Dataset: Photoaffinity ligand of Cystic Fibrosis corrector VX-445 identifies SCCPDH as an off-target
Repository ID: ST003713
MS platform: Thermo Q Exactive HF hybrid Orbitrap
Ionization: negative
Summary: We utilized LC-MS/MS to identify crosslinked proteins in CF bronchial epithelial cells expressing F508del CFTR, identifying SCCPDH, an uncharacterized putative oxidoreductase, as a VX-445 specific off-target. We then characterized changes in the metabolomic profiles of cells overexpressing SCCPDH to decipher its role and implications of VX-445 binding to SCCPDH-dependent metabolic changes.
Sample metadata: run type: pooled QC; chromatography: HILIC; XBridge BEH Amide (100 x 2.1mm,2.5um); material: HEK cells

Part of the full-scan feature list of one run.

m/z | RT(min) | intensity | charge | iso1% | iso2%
107.025 | 13.17 | 5.4e4 | - | - | -
109.040 | 13.17 | 4.4e4 | - | - | -
91.030 | 13.17 | 3.0e4 | - | - | -
106.041 | 13.17 | 6.9e4 | - | - | -
83.025 | 13.17 | 2.9e4 | - | - | -
134.047 | 13.19 | 5.5e4 | - | - | -
104.025 | 13.19 | 4.5e4 | 1 | 6 | -
132.867 | 13.20 | 1.0e5 | - | - | -
78.959 | 13.21 | 1.5e5 | - | - | -
109.040 | 13.21 | 3.7e4 | - | - | -
91.030 | 13.22 | 3.4e4 | - | - | -
116.928 | 13.22 | 9.9e4 | - | - | -
107.025 | 13.22 | 5.3e4 | - | - | -
134.047 | 13.22 | 5.6e4 | - | - | -
91.030 | 13.23 | 3.4e4 | - | - | -
104.025 | 13.24 | 4.8e4 | - | - | -
109.040 | 13.24 | 4.0e4 | - | - | -
107.025 | 13.25 | 5.7e4 | 1 | 7 | -
121.040 | 13.25 | 3.5e4 | - | - | -
106.041 | 13.28 | 7.6e4 | - | - | -
134.047 | 13.29 | 5.4e4 | - | - | -
91.030 | 13.30 | 3.1e4 | - | - | -
314.906 | 13.30 | 1.9e4 | - | - | -
132.867 | 13.31 | 1.0e5 | - | - | -
109.040 | 13.31 | 4.1e4 | - | - | -
90.010 | 13.34 | 6.3e4 | - | - | -
134.047 | 13.34 | 6.1e4 | - | - | -
116.928 | 13.34 | 1.0e5 | - | - | -
132.867 | 13.35 | 8.9e4 | - | - | -
134.047 | 13.35 | 5.7e4 | - | - | -
91.030 | 13.35 | 3.1e4 | - | - | -
104.025 | 13.36 | 4.8e4 | - | - | -
132.867 | 13.36 | 1.0e5 | - | - | -
106.041 | 13.36 | 7.7e4 | - | - | -
109.040 | 13.36 | 4.4e4 | - | - | -
78.959 | 13.37 | 1.5e5 | - | - | -
121.040 | 13.37 | 3.8e4 | - | - | -
116.928 | 13.39 | 1.0e5 | - | - | -
336.888 | 13.39 | 1.7e4 | - | - | -
146.938 | 13.39 | 4.7e4 | - | - | -
146.961 | 13.40 | 3.8e4 | - | - | -
91.030 | 13.42 | 3.1e4 | - | - | -
132.867 | 13.43 | 1.1e5 | - | - | -
90.010 | 13.44 | 5.6e4 | - | - | -
116.928 | 13.46 | 1.0e5 | - | - | -
106.041 | 13.49 | 8.5e4 | - | - | -
134.047 | 13.49 | 5.7e4 | - | - | -
104.025 | 13.49 | 4.7e4 | - | - | -
116.928 | 13.50 | 9.5e4 | - | - | -
604.907 | 13.50 | 2.9e4 | - | - | -
106.041 | 13.51 | 1.0e5 | - | - | -
83.025 | 13.51 | 3.8e4 | - | - | -
90.010 | 13.52 | 6.3e4 | - | - | -
132.867 | 13.54 | 1.1e5 | - | - | -
134.047 | 13.54 | 5.4e4 | - | - | -
106.041 | 13.55 | 7.9e4 | - | - | -
95.025 | 13.56 | 3.5e4 | - | - | -
134.047 | 13.57 | 5.2e4 | - | - | -
91.030 | 13.57 | 3.4e4 | - | - | -
116.928 | 13.59 | 9.5e4 | - | - | -
90.010 | 13.59 | 6.3e4 | - | - | -
78.959 | 13.61 | 1.6e5 | - | - | -
132.867 | 13.61 | 1.0e5 | - | - | -
116.928 | 13.61 | 9.7e4 | - | - | -
134.047 | 13.61 | 5.7e4 | 1 | 7 | -
107.025 | 13.62 | 5.8e4 | - | - | -
89.024 | 13.63 | 1.7e5 | - | - | -
78.959 | 13.64 | 1.4e5 | - | - | -
90.010 | 13.64 | 5.9e4 | - | - | -
116.928 | 13.65 | 9.9e4 | - | - | -
116.025 | 13.65 | 2.9e4 | - | - | -
104.025 | 13.67 | 4.9e4 | - | - | -
132.867 | 13.67 | 1.1e5 | - | - | -
90.010 | 13.67 | 6.0e4 | - | - | -
134.047 | 13.67 | 5.9e4 | 1 | 7 | -
109.040 | 13.67 | 4.7e4 | - | - | -
91.030 | 13.67 | 3.4e4 | - | - | -
106.041 | 13.67 | 8.8e4 | 1 | 6 | -
90.010 | 13.69 | 6.0e4 | - | - | -
116.025 | 13.69 | 2.7e4 | - | - | -
116.928 | 13.70 | 9.3e4 | - | - | -
121.040 | 13.71 | 3.9e4 | - | - | -
116.928 | 13.72 | 9.0e4 | - | - | -
107.025 | 13.72 | 6.0e4 | - | - | -
109.040 | 13.72 | 4.5e4 | - | - | -
95.025 | 13.72 | 3.9e4 | - | - | -
91.030 | 13.72 | 3.3e4 | - | - | -
78.959 | 13.73 | 1.5e5 | - | - | -
134.047 | 13.73 | 5.9e4 | - | - | -
93.009 | 13.73 | 2.9e4 | - | - | -
116.025 | 13.74 | 2.7e4 | - | - | -
104.025 | 13.74 | 4.5e4 | - | - | -
89.025 | 13.75 | 1.6e5 | - | - | -
116.928 | 13.76 | 9.6e4 | - | - | -
104.025 | 13.77 | 4.5e4 | - | - | -
134.047 | 13.77 | 5.6e4 | - | - | -
78.959 | 13.80 | 1.4e5 | - | - | -
91.030 | 13.80 | 3.4e4 | - | - | -
134.047 | 13.80 | 6.2e4 | - | - | -
107.025 | 13.81 | 5.7e4 | - | - | -
